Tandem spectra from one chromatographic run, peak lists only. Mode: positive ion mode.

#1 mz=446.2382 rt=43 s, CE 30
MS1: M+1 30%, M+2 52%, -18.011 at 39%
186.9964 [59], 159.8219 [60], 120.0810 [60], 119.0856 [82], 102.1273 [66], 60.0808 [100]

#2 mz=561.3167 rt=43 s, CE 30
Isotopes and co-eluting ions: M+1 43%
208.9147 [16], 147.1127 [100]

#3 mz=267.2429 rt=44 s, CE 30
267.2427 [100], 249.2330 [6], 103.0753 [6], 62.9815 [4], 60.0807 [6], 59.0490 [4]

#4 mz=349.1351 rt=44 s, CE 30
349.1342 [100], 315.3746 [7], 267.0601 [20], 85.0138 [6], 60.0808 [9]

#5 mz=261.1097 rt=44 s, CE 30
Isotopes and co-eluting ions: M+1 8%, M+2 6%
261.1066 [50], 256.9934 [11], 96.9215 [100], 78.9929 [9], 51.9567 [10]

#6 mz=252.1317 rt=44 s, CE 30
252.2357 [5], 252.2030 [5], 252.1601 [3], 252.1320 [100]

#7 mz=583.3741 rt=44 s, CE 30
170.1549 [22], 169.1695 [98], 169.1335 [100]

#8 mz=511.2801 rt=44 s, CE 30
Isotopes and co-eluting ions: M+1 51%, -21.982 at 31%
320.2006 [4], 151.8456 [5], 97.0759 [100]

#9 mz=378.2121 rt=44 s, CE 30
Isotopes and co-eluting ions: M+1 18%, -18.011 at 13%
378.2150 [80], 296.1582 [100], 273.8012 [58], 190.2122 [55], 96.9790 [57], 93.9266 [64], 80.1084 [51], 60.0807 [67]

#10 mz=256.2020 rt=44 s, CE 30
256.2014 [100], 238.2174 [87], 198.1257 [53], 155.1188 [94], 154.1234 [62], 111.0445 [46]

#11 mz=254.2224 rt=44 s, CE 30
254.2196 [100], 196.1689 [24], 104.9924 [55]

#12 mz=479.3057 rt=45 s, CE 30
332.3329 [81], 316.0520 [100], 104.1075 [94], 102.1277 [97], 60.0807 [99], 51.0393 [78]

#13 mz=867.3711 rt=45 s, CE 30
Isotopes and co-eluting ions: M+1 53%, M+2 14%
454.1712 [4], 453.1670 [100]

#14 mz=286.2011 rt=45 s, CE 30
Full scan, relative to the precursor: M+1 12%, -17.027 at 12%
286.2025 [100], 226.0849 [4], 154.1586 [5], 130.1216 [5], 123.1163 [19], 103.0755 [5], 102.0911 [4], 72.0807 [56], 62.9438 [3], 60.0806 [5]

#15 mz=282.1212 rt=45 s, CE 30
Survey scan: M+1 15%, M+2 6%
282.1205 [13], 129.9032 [3], 120.0446 [5], 104.9918 [12], 89.0595 [3], 76.8742 [3], 60.0807 [100]

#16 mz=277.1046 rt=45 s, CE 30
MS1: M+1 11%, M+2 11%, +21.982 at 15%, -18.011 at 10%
277.1080 [100], 190.0830 [22], 171.1251 [28], 55.9253 [20]

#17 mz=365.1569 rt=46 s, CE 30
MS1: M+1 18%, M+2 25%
365.1515 [100], 331.8910 [11], 104.9922 [28]

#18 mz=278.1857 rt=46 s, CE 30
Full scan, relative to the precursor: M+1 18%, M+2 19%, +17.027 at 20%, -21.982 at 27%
152.1802 [32], 135.0809 [100], 127.1089 [32], 104.9923 [98], 99.9685 [29], 60.0810 [28]

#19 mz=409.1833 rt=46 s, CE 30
409.1787 [100], 222.6889 [13], 188.4666 [14], 181.5766 [14], 162.7837 [16], 158.3550 [18], 70.1794 [17], 65.3416 [13]

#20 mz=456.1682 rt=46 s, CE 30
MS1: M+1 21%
456.1691 [100], 102.0912 [21], 51.9779 [11]

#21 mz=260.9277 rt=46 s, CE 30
242.2115 [100], 124.0734 [84], 117.9959 [73], 106.9557 [67], 55.0184 [76]

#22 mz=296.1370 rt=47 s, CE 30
264.1318 [87], 209.1257 [100], 195.1107 [58], 173.1277 [73]

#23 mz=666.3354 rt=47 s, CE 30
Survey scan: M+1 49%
437.1931 [36], 252.1313 [100], 217.1266 [7], 184.0730 [23], 133.1152 [6]

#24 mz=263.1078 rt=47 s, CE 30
172.0210 [74], 132.1378 [100], 104.9922 [94], 84.0895 [71]

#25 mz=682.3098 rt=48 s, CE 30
541.8315 [33], 453.1707 [49], 438.1952 [41], 372.2488 [33], 283.2731 [32], 184.0741 [100], 145.1603 [33]

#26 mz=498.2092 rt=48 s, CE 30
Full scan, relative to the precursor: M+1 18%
498.2052 [30], 453.7090 [29], 225.2277 [28], 184.1702 [100], 184.1514 [27], 163.1138 [23], 92.0302 [23], 84.0803 [24]

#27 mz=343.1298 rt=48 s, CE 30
343.1282 [100], 301.9846 [39], 286.2341 [40], 260.1498 [88], 201.1597 [62], 199.1438 [48], 184.2119 [40], 172.1442 [41], 149.1113 [38], 64.0271 [37]

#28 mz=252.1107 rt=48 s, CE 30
234.2205 [55], 234.1857 [85], 201.2445 [56], 183.2189 [61], 177.8428 [62], 100.1341 [49], 82.9779 [47], 59.0490 [100]

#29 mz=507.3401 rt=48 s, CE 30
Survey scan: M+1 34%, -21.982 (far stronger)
507.3434 [53], 324.1768 [12], 293.1608 [12], 236.1027 [10], 231.2652 [5], 184.1692 [100], 130.9450 [4]

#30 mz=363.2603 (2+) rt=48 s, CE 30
585.3729 [24], 542.3552 [15], 541.3483 [37], 423.3202 [10], 363.2606 [100], 341.2431 [19], 313.2155 [27], 312.7142 [61], 233.1324 [15], 212.1644 [31], 202.1074 [39], 193.1390 [10], 171.1253 [13], 156.1018 [14], 140.1434 [17], 123.1165 [43], 102.0911 [86], 81.0697 [10]

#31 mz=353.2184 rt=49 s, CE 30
353.2197 [100], 271.6983 [11], 253.1298 [75], 213.0980 [38], 196.0712 [23], 163.9675 [11]

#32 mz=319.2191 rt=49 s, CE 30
319.2221 [100], 219.1299 [25], 153.0374 [13], 103.0946 [11], 102.0912 [21]

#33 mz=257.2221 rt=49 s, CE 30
239.2148 [52], 199.1808 [40], 198.1239 [100], 182.1549 [32], 145.9793 [35], 127.0749 [42], 123.1169 [44], 113.0966 [30], 109.1013 [49], 102.0915 [56], 86.0966 [48], 69.0699 [28]

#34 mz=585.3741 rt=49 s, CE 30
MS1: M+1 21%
386.2692 [34], 202.1076 [41], 173.1079 [100], 172.1457 [46], 105.1220 [27], 102.0909 [77]

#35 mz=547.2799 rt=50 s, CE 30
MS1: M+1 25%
133.0758 [100]

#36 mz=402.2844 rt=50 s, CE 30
402.2870 [100], 167.0938 [33], 124.9080 [31], 102.1273 [36], 88.1121 [62], 60.0808 [58]

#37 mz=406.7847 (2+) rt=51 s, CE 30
751.5069 [9], 630.4053 [16], 629.4022 [54], 406.7853 [100], 392.4727 [8], 357.2402 [9], 356.7407 [26], 336.7272 [12], 330.6579 [7], 284.1854 [9], 256.1906 [18], 246.1301 [7], 215.1517 [10], 202.1061 [7], 189.2505 [7], 146.1174 [11], 123.1172 [26], 102.0911 [83]

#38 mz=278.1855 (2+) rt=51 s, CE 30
497.6111 [14], 278.1847 [64], 258.1710 [60], 237.1811 [13], 216.1231 [50], 202.1089 [18], 171.6262 [25], 171.1255 [100], 159.0654 [26], 149.0232 [45], 140.1443 [14], 123.1168 [42], 123.0804 [16], 120.0810 [14], 104.8117 [17], 99.2150 [13], 97.0649 [13], 69.5249 [13]

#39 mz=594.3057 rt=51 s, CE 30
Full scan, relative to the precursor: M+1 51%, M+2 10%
184.0939 [3], 183.0914 [100]

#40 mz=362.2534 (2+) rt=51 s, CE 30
585.3768 [23], 541.3470 [42], 341.2422 [16], 312.7137 [85], 284.1853 [14], 233.1311 [15], 220.1178 [100], 212.1656 [15], 202.1067 [40], 156.1025 [20], 155.0701 [19], 140.1439 [13], 123.1166 [42], 113.0597 [15], 102.0912 [82], 99.0440 [13], 88.1121 [16], 88.0758 [28]

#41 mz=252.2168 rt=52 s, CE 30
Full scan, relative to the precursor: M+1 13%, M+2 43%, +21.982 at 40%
235.1709 [50], 234.1840 [77], 135.1166 [45], 134.0888 [56], 90.8913 [44], 89.0595 [100], 87.0790 [39]

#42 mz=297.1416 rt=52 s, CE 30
279.2394 [43], 279.2004 [43], 133.0645 [100], 123.1167 [68], 123.0799 [47]

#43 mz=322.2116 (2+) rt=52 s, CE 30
612.1074 [34], 582.7216 [31], 439.7419 [36], 322.2105 [100], 272.1678 [93], 260.1482 [39], 216.1211 [55], 215.1520 [62], 193.1386 [59], 164.6091 [53], 159.0666 [40], 123.1169 [64], 102.0912 [90], 99.0801 [44]

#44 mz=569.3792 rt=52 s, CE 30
569.3837 [100], 362.7610 [48], 298.2005 [70], 166.1590 [20], 121.0066 [19], 72.0806 [36]

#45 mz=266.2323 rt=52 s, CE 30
248.2029 [6], 217.0726 [4], 119.0851 [5], 60.0807 [100], 59.9237 [4]

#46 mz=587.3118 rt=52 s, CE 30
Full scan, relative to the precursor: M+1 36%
530.9450 [2], 175.2510 [3], 173.1071 [100], 134.4648 [2], 86.4073 [3], 67.9338 [2], 65.8164 [2]

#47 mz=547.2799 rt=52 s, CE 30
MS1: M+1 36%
274.0127 [23], 184.0745 [24], 134.0792 [51], 133.0757 [100], 63.8958 [25]

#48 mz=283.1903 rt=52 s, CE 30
151.1118 [68], 126.0909 [61], 123.0812 [57], 111.0805 [98], 109.1010 [100]

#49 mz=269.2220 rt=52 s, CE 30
269.2233 [100], 251.1673 [50], 217.8731 [37], 211.1829 [39], 209.1544 [50], 193.1225 [42], 183.1010 [43], 167.1066 [50], 139.1115 [44], 135.1168 [53], 126.0913 [71], 123.1171 [49], 123.0801 [68], 121.1006 [43], 111.0811 [38], 109.1008 [73], 83.0858 [42], 62.0836 [41]

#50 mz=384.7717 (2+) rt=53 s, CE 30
707.4848 [3], 586.3775 [15], 585.3740 [52], 467.3470 [3], 402.2111 [3], 384.7717 [75], 302.1961 [4], 284.1853 [8], 234.6780 [2], 234.1774 [7], 202.1070 [9], 193.1380 [2], 184.1694 [3], 128.1066 [4], 123.1165 [22], 103.0944 [4], 102.0911 [100], 81.0697 [4]

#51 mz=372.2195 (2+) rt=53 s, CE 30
560.2680 [35], 372.2221 [44], 360.1684 [36], 346.1499 [50], 337.2410 [26], 332.1428 [21], 322.1746 [32], 302.1961 [20], 265.1598 [58], 216.1228 [45], 193.1387 [52], 174.8439 [19], 123.1165 [100], 102.0915 [88], 88.1124 [59], 86.1807 [25]

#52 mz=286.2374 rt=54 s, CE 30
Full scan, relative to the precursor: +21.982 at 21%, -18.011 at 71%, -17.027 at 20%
286.2350 [100], 277.7816 [60], 273.9574 [57], 268.2251 [58], 224.2013 [65], 206.1874 [59], 192.1747 [61], 122.0211 [52], 100.1117 [62], 83.1197 [53], 56.0455 [50]

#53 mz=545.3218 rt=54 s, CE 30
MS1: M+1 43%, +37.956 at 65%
475.1939 [3], 322.0387 [4], 131.1177 [100], 119.0849 [4]

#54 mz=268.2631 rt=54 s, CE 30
268.2638 [100], 251.1864 [54], 250.2172 [42], 192.1763 [21], 149.1335 [21], 133.0858 [38], 101.0959 [25], 89.0596 [73]

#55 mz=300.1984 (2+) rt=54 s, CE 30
538.3361 [9], 441.3325 [7], 417.2289 [9], 416.2265 [36], 345.2364 [7], 302.1959 [52], 300.1978 [83], 234.1769 [8], 217.1258 [8], 216.1226 [90], 202.1072 [19], 193.6401 [15], 193.1382 [100], 159.0650 [18], 124.1199 [7], 123.1166 [70], 102.0910 [90], 81.0699 [10]

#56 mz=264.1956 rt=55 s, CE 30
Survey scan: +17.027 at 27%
264.1971 [100], 195.2167 [11], 176.1433 [12], 130.1226 [12], 112.1112 [10], 52.9382 [12]

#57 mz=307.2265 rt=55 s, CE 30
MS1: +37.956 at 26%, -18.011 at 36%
307.2281 [100], 177.9322 [47], 137.0966 [58], 133.1014 [54], 131.9706 [57], 123.1164 [52], 109.1008 [67], 106.9873 [51], 102.0912 [55]

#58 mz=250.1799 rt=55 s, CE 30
250.1807 [63], 170.0564 [37], 164.1063 [21], 107.0491 [28], 98.0960 [92], 96.0809 [12], 95.0490 [43], 92.9162 [10], 84.0442 [13], 82.0448 [11], 81.0697 [100], 79.0543 [24], 71.0130 [9], 57.0336 [29], 56.0493 [15]

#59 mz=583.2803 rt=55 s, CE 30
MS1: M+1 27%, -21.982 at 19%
522.7438 [7], 200.1287 [9], 169.0760 [100]

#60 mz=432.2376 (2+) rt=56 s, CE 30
685.3911 [13], 485.2836 [14], 435.2823 [24], 435.1990 [8], 434.7802 [45], 376.2604 [9], 335.2297 [19], 334.7260 [28], 284.1857 [12], 202.1073 [34], 137.0866 [10], 136.0835 [19], 135.0800 [32], 123.1165 [24], 121.0920 [17], 120.0886 [60], 119.0852 [100], 102.0911 [46]

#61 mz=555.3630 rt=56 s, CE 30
555.3640 [33], 298.2013 [44], 225.1112 [100], 184.0742 [27], 81.0699 [22]

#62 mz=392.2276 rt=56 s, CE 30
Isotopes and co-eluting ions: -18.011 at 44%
376.4241 [15], 376.2586 [100], 250.1563 [16], 113.0596 [34], 54.8943 [16]

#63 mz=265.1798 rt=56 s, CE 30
230.9243 [85], 109.1007 [100], 70.0369 [82]

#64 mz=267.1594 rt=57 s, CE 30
267.1562 [100], 249.1844 [76], 197.9976 [36], 133.1007 [41], 125.0959 [33], 109.1016 [36], 88.0759 [37], 85.0639 [38], 69.0203 [32]

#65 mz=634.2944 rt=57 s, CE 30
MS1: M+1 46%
380.8810 [9], 350.8094 [6], 220.0900 [100], 184.0738 [24], 163.0329 [11]

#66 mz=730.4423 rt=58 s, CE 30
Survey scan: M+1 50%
316.2378 [67], 184.1693 [100], 184.0733 [66], 86.0963 [5]

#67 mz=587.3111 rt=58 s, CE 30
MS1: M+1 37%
352.3639 [6], 175.1131 [12], 174.1101 [66], 173.1071 [100], 118.8654 [6]

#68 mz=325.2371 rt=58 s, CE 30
307.2657 [49], 277.3384 [41], 200.0029 [47], 181.1215 [50], 123.1164 [49], 123.0806 [100]

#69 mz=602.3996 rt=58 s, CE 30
602.3963 [100], 388.2801 [10], 299.2045 [10], 218.1270 [10], 217.9851 [7], 217.1274 [16], 216.1239 [16], 189.0487 [10], 185.1733 [13], 184.1704 [22], 170.0254 [8], 103.0949 [9], 102.0913 [25]

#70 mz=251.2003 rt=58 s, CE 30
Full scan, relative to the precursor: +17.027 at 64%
251.2025 [100], 191.1441 [56], 175.1498 [42], 151.1122 [53], 135.1172 [56], 121.1013 [98], 111.0810 [40], 109.1013 [92]

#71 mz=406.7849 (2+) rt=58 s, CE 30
629.3986 [32], 485.2892 [20], 406.7858 [100], 372.9497 [17], 356.7416 [19], 336.7256 [35], 234.9126 [17], 211.5789 [17], 150.3187 [17], 123.1174 [40], 102.0915 [94], 95.6804 [16]

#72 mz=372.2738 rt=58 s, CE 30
372.2712 [100], 322.1739 [32], 216.1243 [44], 185.7811 [27], 175.7865 [28], 131.9706 [25], 123.1172 [48], 88.1120 [67], 85.0283 [36], 59.0218 [24]

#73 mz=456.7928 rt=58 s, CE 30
257.7444 [58], 146.1167 [56], 119.0856 [100], 88.1116 [79], 61.0689 [58]

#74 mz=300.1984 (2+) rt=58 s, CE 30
406.9133 [70], 267.1937 [65], 234.4174 [56], 218.2476 [64], 190.3827 [82], 156.1275 [58], 146.2987 [66], 113.0958 [100], 113.0589 [57], 111.0801 [61], 105.7354 [53], 77.4424 [53]

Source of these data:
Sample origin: Caenorhabditis elegans
Instrument: Thermo Orbitrap ID-X Tribrid
Study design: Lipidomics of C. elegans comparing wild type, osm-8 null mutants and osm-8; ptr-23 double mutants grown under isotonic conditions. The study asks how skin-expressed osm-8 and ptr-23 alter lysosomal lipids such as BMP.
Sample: genotype: wild type; method: positive mode lipidomics, C18; time: day 1 adult; medium: NGM plates with OP50, 51 mM NaCl; material: whole worms (day 1 adults)
Dataset: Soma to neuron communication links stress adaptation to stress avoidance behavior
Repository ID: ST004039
